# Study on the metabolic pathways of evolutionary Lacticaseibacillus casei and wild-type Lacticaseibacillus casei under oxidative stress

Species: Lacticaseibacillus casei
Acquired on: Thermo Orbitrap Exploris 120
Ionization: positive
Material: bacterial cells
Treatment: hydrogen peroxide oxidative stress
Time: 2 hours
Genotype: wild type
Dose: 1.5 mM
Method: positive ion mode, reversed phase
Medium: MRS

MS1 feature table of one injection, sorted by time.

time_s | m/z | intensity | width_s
57 | 319.161 | 2.9e6 | 2
57 | 188.116 | 2.8e6 | 2
57 | 410.183 | 2.8e6 | 2
57 | 242.150 | 2.8e6 | 2
57 | 688.101 | 2.7e6 | 1
57 | 238.618 | 2.7e6 | 2
57 | 289.151 | 2.7e6 | 2
57 | 257.142 | 2.6e6 | 2
57 | 538.218 | 2.5e6 | 2
57 | 515.139 | 2.5e6 | 2
57 | 352.664 | 2.5e6 | 2
57 | 343.173 | 2.4e6 | 2
57 | 397.220 | 2.4e6 | 2
57 | 333.177 | 2.4e6 | 2
57 | 250.128 | 2.3e6 | 2
57 | 436.715 | 2.3e6 | 2
57 | 349.055 | 2.2e6 | 2
57 | 333.141 | 2.2e6 | 2
57 | 189.087 | 2.2e6 | 2
57 | 302.135 | 2.1e6 | 2
57 | 391.146 | 2.1e6 | 2
57 | 275.135 | 2.0e6 | 2
57 | 415.193 | 2.0e6 | 2
57 | 377.167 | 2.0e6 | 2
57 | 495.218 | 2.0e6 | 1
57 | 187.623 | 2.0e6 | 3
57 | 395.167 | 2.0e6 | 2
57 | 435.173 | 1.9e6 | 2
57 | 381.151 | 1.9e6 | 2
57 | 129.066 | 1.5e7 | 2
57 | 294.118 | 1.3e7 | 2
57 | 244.129 | 1.2e7 | 2
57 | 175.024 | 1.1e7 | 2
57 | 262.140 | 1.1e7 | 2
57 | 246.145 | 9.7e6 | 2
57 | 147.029 | 9.2e6 | 2
57 | 193.034 | 8.4e6 | 2
57 | 303.166 | 8.3e6 | 2
57 | 259.129 | 6.7e6 | 2
57 | 159.113 | 6.1e6 | 2
57 | 310.176 | 6.0e6 | 2
57 | 522.187 | 5.9e6 | 2
57 | 113.035 | 5.5e6 | 2
57 | 213.016 | 5.0e6 | 2
57 | 249.145 | 4.6e6 | 2
57 | 216.626 | 4.5e6 | 2
57 | 174.118 | 4.3e6 | 2
57 | 334.161 | 4.2e6 | 2
57 | 277.085 | 4.2e6 | 2
57 | 139.003 | 3.8e6 | 2
57 | 195.123 | 3.5e6 | 2
57 | 169.061 | 3.4e6 | 2
57 | 521.221 | 3.4e6 | 2
57 | 189.098 | 3.2e6 | 2
57 | 263.653 | 2.9e6 | 2
57 | 303.203 | 2.9e6 | 2
57 | 247.140 | 2.8e6 | 2
57 | 255.461 | 2.8e6 | 2
57 | 416.196 | 2.7e6 | 2
57 | 268.103 | 2.6e6 | 2
57 | 166.121 | 2.6e6 | 2
57 | 358.172 | 2.5e6 | 2
57 | 274.140 | 2.4e6 | 2
57 | 178.600 | 2.4e6 | 2
57 | 166.072 | 2.3e6 | 2
57 | 409.185 | 2.2e6 | 2
57 | 306.166 | 2.0e6 | 2
57 | 269.113 | 2.0e6 | 2
57 | 245.113 | 5.7e6 | 4
57 | 376.183 | 3.2e6 | 2
57 | 337.161 | 3.2e6 | 3
57 | 356.691 | 2.9e6 | 2
57 | 216.123 | 2.5e6 | 2
57 | 308.021 | 2.3e6 | 2
57 | 217.118 | 1.3e7 | 4
57 | 320.145 | 5.0e6 | 3
57 | 227.103 | 4.9e6 | 5
57 | 359.156 | 2.3e6 | 7
57 | 233.103 | 2.0e6 | 2
58 | 285.653 | 1.1e7 | 3
58 | 287.980 | 1.0e7 | 3
58 | 153.041 | 8.3e6 | 2
58 | 476.199 | 7.0e6 | 2
58 | 269.161 | 3.6e6 | 3
58 | 233.150 | 2.7e6 | 3
58 | 472.215 | 2.6e6 | 2
58 | 335.977 | 2.3e6 | 3
58 | 351.176 | 2.2e6 | 5
58 | 188.121 | 2.1e6 | 3
58 | 158.092 | 1.2e7 | 2
58 | 136.076 | 9.2e6 | 3
58 | 230.114 | 4.9e6 | 2
58 | 427.709 | 4.4e6 | 2
58 | 322.077 | 3.5e6 | 2
58 | 256.645 | 3.3e6 | 2
58 | 568.023 | 2.5e6 | 1
58 | 236.116 | 2.1e6 | 2
58 | 538.182 | 2.0e6 | 2
59 | 375.996 | 5.9e6 | 2
59 | 338.183 | 3.2e6 | 2
59 | 303.145 | 3.1e6 | 2
59 | 361.172 | 9.3e6 | 2
59 | 505.039 | 5.1e6 | 2
59 | 282.118 | 3.9e6 | 3
59 | 331.663 | 3.9e6 | 2
59 | 147.594 | 3.3e6 | 2
59 | 330.998 | 3.0e6 | 2
59 | 633.074 | 2.8e6 | 1
59 | 558.252 | 2.8e6 | 3
59 | 219.134 | 1.1e7 | 2
59 | 229.975 | 6.9e6 | 3
59 | 271.001 | 5.7e6 | 3
59 | 294.181 | 5.2e6 | 2
59 | 442.054 | 5.0e6 | 1
59 | 313.012 | 4.3e6 | 2
59 | 133.515 | 4.1e6 | 3
59 | 289.140 | 4.0e6 | 2
59 | 359.017 | 3.5e6 | 2
59 | 329.182 | 2.3e6 | 2
59 | 275.171 | 9.1e6 | 2
59 | 486.231 | 6.3e6 | 3
59 | 74.096 | 4.0e6 | 2
59 | 258.145 | 2.5e6 | 2
59 | 361.245 | 1.9e6 | 2
60 | 113.035 | 1.3e7 | 2
60 | 213.123 | 1.4e7 | 6
60 | 245.077 | 1.1e7 | 2
60 | 314.092 | 2.9e6 | 2
60 | 90.055 | 1.1e7 | 10
60 | 322.143 | 7.0e6 | 2
60 | 331.198 | 4.9e6 | 2
60 | 216.098 | 2.7e6 | 2
60 | 447.220 | 1.9e6 | 2
60 | 414.198 | 5.1e6 | 4
60 | 283.129 | 3.8e6 | 2
60 | 389.240 | 2.9e6 | 2
60 | 375.224 | 2.6e6 | 2
61 | 237.135 | 1.1e7 | 2
61 | 297.108 | 7.7e6 | 2
61 | 326.124 | 5.1e6 | 3
61 | 188.116 | 4.0e6 | 2
61 | 195.123 | 3.7e6 | 3
61 | 345.225 | 3.3e6 | 2
61 | 408.198 | 2.2e6 | 5
61 | 173.116 | 7.1e6 | 2
61 | 485.309 | 2.1e6 | 2
62 | 348.071 | 1.3e7 | 3
62 | 472.204 | 9.3e6 | 2
62 | 262.140 | 7.7e6 | 2
62 | 306.167 | 6.2e6 | 3
62 | 526.262 | 5.1e6 | 2
62 | 212.103 | 5.0e6 | 2
62 | 491.210 | 4.2e6 | 2
62 | 501.231 | 4.0e6 | 4
62 | 231.632 | 2.6e6 | 3
62 | 99.512 | 2.1e6 | 7
62 | 345.177 | 9.9e6 | 2
62 | 328.174 | 6.9e6 | 3
62 | 110.020 | 5.9e6 | 6
62 | 289.151 | 5.3e6 | 2
62 | 405.198 | 4.6e6 | 2
62 | 269.161 | 4.4e6 | 3
62 | 219.134 | 4.0e6 | 2
62 | 242.983 | 3.8e6 | 6
62 | 111.020 | 3.5e6 | 6
62 | 491.757 | 3.2e6 | 2
62 | 180.136 | 2.8e6 | 2
62 | 188.121 | 2.8e6 | 2
62 | 190.071 | 2.6e6 | 2
62 | 98.512 | 8.0e6 | 4
62 | 107.599 | 3.2e6 | 2
62 | 462.220 | 1.9e6 | 2
62 | 362.086 | 3.9e6 | 2
62 | 171.113 | 3.8e6 | 2
62 | 200.103 | 3.0e6 | 3
62 | 90.507 | 3.0e6 | 7
62 | 261.090 | 2.6e6 | 2
62 | 252.132 | 2.6e6 | 2
63 | 304.150 | 1.4e7 | 2
63 | 236.150 | 1.4e7 | 3
63 | 451.711 | 5.5e6 | 2
63 | 184.618 | 2.3e6 | 3
63 | 123.044 | 1.1e7 | 2
63 | 558.750 | 6.1e6 | 1
63 | 554.305 | 4.3e6 | 2
63 | 442.165 | 2.6e6 | 2
63 | 147.044 | 6.8e6 | 2
63 | 471.293 | 6.4e6 | 2
63 | 183.079 | 5.0e6 | 1
63 | 542.186 | 3.8e6 | 2
63 | 424.171 | 3.2e6 | 2
63 | 333.177 | 3.0e6 | 3
63 | 180.124 | 2.9e6 | 1
63 | 375.187 | 2.9e6 | 4
63 | 447.220 | 2.5e6 | 2
63 | 363.155 | 2.4e6 | 1
63 | 439.182 | 2.1e6 | 2
63 | 450.162 | 2.0e6 | 2
63 | 340.198 | 1.9e6 | 1
64 | 254.161 | 1.3e7 | 4
64 | 689.274 | 7.1e6 | 3
64 | 334.161 | 6.0e6 | 2
64 | 412.171 | 5.5e6 | 2
64 | 119.049 | 5.3e6 | 2
64 | 231.098 | 4.0e6 | 3
64 | 517.225 | 3.3e6 | 4
64 | 391.527 | 2.5e6 | 3
64 | 357.189 | 2.2e6 | 2
64 | 314.171 | 2.2e6 | 3
64 | 317.495 | 2.1e6 | 2
64 | 400.171 | 2.0e6 | 1
64 | 315.655 | 6.2e6 | 2
64 | 194.139 | 4.9e6 | 2
64 | 268.104 | 3.8e6 | 2
64 | 361.172 | 3.6e6 | 2
64 | 188.116 | 3.2e6 | 2
64 | 417.246 | 2.7e6 | 2
64 | 429.209 | 2.6e6 | 3
64 | 290.135 | 2.5e6 | 2
64 | 161.597 | 3.6e6 | 2
64 | 252.073 | 2.4e6 | 2
64 | 322.188 | 2.3e6 | 2
64 | 331.234 | 2.0e6 | 2
64 | 306.166 | 9.0e6 | 2
64 | 440.166 | 8.0e6 | 2
64 | 300.144 | 5.8e6 | 2
64 | 201.627 | 4.7e6 | 2
64 | 286.151 | 3.5e6 | 2
64 | 489.231 | 3.4e6 | 2
64 | 422.214 | 2.9e6 | 4
64 | 230.102 | 2.1e6 | 2
64 | 200.121 | 2.0e6 | 1
65 | 345.225 | 4.8e6 | 2
65 | 176.092 | 4.1e6 | 2
65 | 288.203 | 4.0e6 | 2
65 | 173.116 | 3.6e6 | 2
65 | 542.257 | 3.4e6 | 3
65 | 180.136 | 3.0e6 | 2
65 | 242.186 | 2.2e6 | 2
65 | 259.092 | 1.2e7 | 2
65 | 318.166 | 9.2e6 | 2
65 | 428.262 | 8.6e6 | 2
65 | 232.129 | 8.3e6 | 3
65 | 348.177 | 5.9e6 | 2
65 | 334.677 | 5.9e6 | 2
65 | 279.137 | 4.9e6 | 2
65 | 289.151 | 4.5e6 | 2
65 | 329.193 | 4.0e6 | 2
65 | 320.182 | 3.7e6 | 2
65 | 317.218 | 3.2e6 | 3
65 | 159.113 | 3.2e6 | 2
65 | 329.182 | 2.8e6 | 2
65 | 558.252 | 2.5e6 | 4
65 | 351.176 | 2.3e6 | 2
65 | 187.623 | 2.3e6 | 2
65 | 646.268 | 2.2e6 | 2
65 | 236.642 | 2.1e6 | 1
65 | 258.145 | 2.1e6 | 4
65 | 270.192 | 2.0e6 | 2
65 | 416.178 | 2.0e6 | 2
65 | 577.247 | 1.3e7 | 2
65 | 402.198 | 8.8e6 | 3
65 | 299.171 | 8.6e6 | 1
65 | 364.065 | 8.4e6 | 2
65 | 209.128 | 7.3e6 | 2
65 | 327.166 | 5.1e6 | 3
65 | 388.207 | 4.3e6 | 2
65 | 388.183 | 4.0e6 | 2
65 | 270.156 | 3.2e6 | 2
65 | 181.126 | 2.7e6 | 2
65 | 171.076 | 2.6e6 | 2
65 | 381.187 | 2.6e6 | 3
65 | 457.721 | 2.1e6 | 1
65 | 418.193 | 2.0e6 | 2
65 | 374.240 | 2.0e6 | 2
66 | 243.097 | 1.4e7 | 2
66 | 290.171 | 8.3e6 | 2
66 | 121.065 | 7.4e6 | 2
66 | 107.599 | 7.1e6 | 2
66 | 202.623 | 6.5e6 | 2
66 | 130.602 | 3.6e6 | 2
66 | 631.270 | 2.7e6 | 3
66 | 225.087 | 2.6e6 | 2
66 | 345.213 | 2.4e6 | 2
66 | 376.171 | 2.2e6 | 1
66 | 414.198 | 1.2e7 | 3
66 | 276.155 | 1.2e7 | 3
66 | 345.177 | 9.4e6 | 2
66 | 277.148 | 8.6e6 | 2
66 | 422.250 | 7.0e6 | 2
66 | 311.124 | 6.5e6 | 2
66 | 357.177 | 6.4e6 | 2
66 | 434.717 | 5.8e6 | 2
66 | 390.187 | 2.6e6 | 1
66 | 479.222 | 2.4e6 | 3
66 | 312.649 | 2.0e6 | 1
66 | 599.279 | 2.0e6 | 5
66 | 230.629 | 2.0e6 | 2
66 | 372.188 | 1.3e7 | 4
66 | 406.206 | 9.7e6 | 2
66 | 561.251 | 2.7e6 | 3
66 | 143.081 | 2.6e6 | 3
66 | 450.712 | 2.4e6 | 3
66 | 152.057 | 1.4e7 | 2
66 | 641.336 | 8.1e6 | 2
66 | 209.637 | 4.1e6 | 3
66 | 355.198 | 3.2e6 | 2
66 | 562.235 | 3.0e6 | 3
66 | 494.236 | 2.2e6 | 2
66 | 80.049 | 2.0e6 | 2
67 | 138.091 | 1.4e7 | 2
67 | 129.102 | 1.3e7 | 2
67 | 552.180 | 5.7e6 | 2
67 | 495.266 | 3.8e6 | 2
67 | 400.183 | 8.1e6 | 2
67 | 272.160 | 7.7e6 | 3
67 | 406.172 | 7.1e6 | 1
67 | 443.188 | 5.6e6 | 2
67 | 248.137 | 5.2e6 | 2
67 | 537.169 | 1.2e7 | 2
67 | 337.161 | 4.0e6 | 4
67 | 487.215 | 2.1e6 | 4
68 | 321.184 | 2.9e6 | 3
68 | 320.182 | 3.7e6 | 2
68 | 607.774 | 3.6e6 | 4
68 | 359.171 | 3.2e6 | 3
68 | 215.103 | 2.6e6 | 2
68 | 201.627 | 2.6e6 | 2
68 | 319.161 | 2.0e6 | 2
68 | 544.238 | 1.9e6 | 4
68 | 347.193 | 8.7e6 | 2
68 | 157.097 | 5.7e6 | 4
68 | 392.203 | 3.9e6 | 2
68 | 228.116 | 3.7e6 | 2
68 | 213.980 | 2.7e6 | 2
69 | 201.087 | 1.2e7 | 2
69 | 288.203 | 5.7e6 | 2
69 | 219.111 | 5.5e6 | 2
69 | 317.182 | 4.9e6 | 2
69 | 286.151 | 4.6e6 | 2
69 | 132.066 | 4.4e6 | 2
69 | 364.162 | 3.5e6 | 3
69 | 408.234 | 2.9e6 | 2
69 | 98.984 | 2.7e6 | 2
69 | 166.121 | 2.2e6 | 2
69 | 682.363 | 2.0e6 | 3
69 | 264.661 | 1.4e7 | 2
69 | 159.113 | 1.1e7 | 1
69 | 98.512 | 8.5e6 | 2
69 | 374.690 | 7.4e6 | 2
69 | 110.020 | 7.3e6 | 2
69 | 290.171 | 5.6e6 | 2
69 | 182.985 | 5.3e6 | 3
69 | 158.961 | 4.9e6 | 2
69 | 317.218 | 4.1e6 | 2
69 | 111.020 | 3.5e6 | 2
69 | 183.610 | 3.0e6 | 2
69 | 165.055 | 3.0e6 | 3
69 | 687.294 | 3.0e6 | 3
69 | 90.507 | 2.9e6 | 1
69 | 237.135 | 2.9e6 | 2
69 | 258.134 | 2.8e6 | 3
69 | 186.956 | 2.7e6 | 3
69 | 188.116 | 2.6e6 | 2
69 | 230.138 | 2.3e6 | 3
69 | 253.118 | 2.2e6 | 2
69 | 121.602 | 2.1e6 | 1
69 | 260.160 | 1.3e7 | 2
69 | 528.314 | 3.2e6 | 3
69 | 230.113 | 9.9e6 | 3
69 | 358.682 | 3.7e6 | 2
70 | 332.182 | 6.0e6 | 2
70 | 456.207 | 3.6e6 | 3
70 | 393.180 | 2.3e6 | 3
70 | 264.144 | 2.1e6 | 3
70 | 314.159 | 2.0e6 | 3
70 | 343.198 | 4.6e6 | 2
70 | 87.093 | 3.3e6 | 2
70 | 348.176 | 2.8e6 | 2
70 | 232.027 | 2.3e6 | 3
70 | 447.203 | 2.2e6 | 3
70 | 316.137 | 2.2e6 | 3
71 | 448.210 | 3.6e6 | 2
71 | 578.297 | 2.6e6 | 2
71 | 190.107 | 3.1e6 | 3
71 | 292.165 | 4.8e6 | 3
71 | 204.087 | 2.0e6 | 3
72 | 487.251 | 4.0e6 | 3
72 | 389.203 | 3.6e6 | 3
72 | 625.342 | 3.3e6 | 2
72 | 228.171 | 9.8e6 | 2
72 | 301.130 | 4.9e6 | 2
72 | 312.121 | 2.4e6 | 2
72 | 132.092 | 5.9e6 | 4
72 | 199.108 | 5.7e6 | 3
72 | 342.177 | 2.3e6 | 5
73 | 313.174 | 9.6e6 | 2
73 | 306.166 | 3.5e6 | 3
73 | 361.172 | 7.8e6 | 3
73 | 250.153 | 2.1e6 | 4
